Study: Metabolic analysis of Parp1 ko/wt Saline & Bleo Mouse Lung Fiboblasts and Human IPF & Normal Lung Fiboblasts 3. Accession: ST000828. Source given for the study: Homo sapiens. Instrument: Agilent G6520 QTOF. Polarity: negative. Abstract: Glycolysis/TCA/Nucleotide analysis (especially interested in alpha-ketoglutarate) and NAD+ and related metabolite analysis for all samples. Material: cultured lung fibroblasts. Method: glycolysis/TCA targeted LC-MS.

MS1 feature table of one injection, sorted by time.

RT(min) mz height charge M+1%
15.59 336.893 7.9e2 - -
15.59 193.053 6.5e2 - -
15.59 289.910 5.3e2 - -
15.59 339.030 5.0e2 - -
15.60 290.904 6.4e2 - -
15.60 195.031 4.7e2 - -
15.65 195.808 5.9e2 - -
15.65 327.012 5.4e2 - -
15.67 605.993 9.5e2 - -
15.67 635.355 5.9e2 - -
15.67 314.907 5.4e2 - -
15.67 489.283 5.1e2 - -
15.69 310.899 1.1e3 - -
15.69 235.180 6.7e2 - -
15.69 161.840 5.8e2 - -
15.70 755.982 1.1e3 - -
15.70 325.018 8.5e2 - -
15.70 856.975 7.1e2 - -
15.70 160.841 5.8e2 - -
15.72 174.954 1.1e3 - -
15.72 241.214 6.5e2 - -
15.72 433.293 5.0e2 - -
15.72 352.853 4.7e2 - -
15.74 171.138 8.6e2 - -
15.74 136.936 8.6e2 - -
15.75 171.100 7.9e2 - -
15.77 255.820 5.2e2 - -
15.77 1008.003 5.0e2 - -
15.79 257.818 4.8e2 - -
15.80 193.053 7.2e2 - -
15.80 978.975 6.9e2 - -
15.80 709.939 5.6e2 - -
15.80 290.902 5.3e2 - -
15.82 984.005 1.1e3 - -
15.82 330.917 1.1e3 - -
15.84 366.886 9.2e2 - -
15.84 152.935 5.7e2 - -
15.84 208.070 4.9e2 - -
15.87 214.911 8.2e2 - -
15.90 311.910 5.9e2 - -
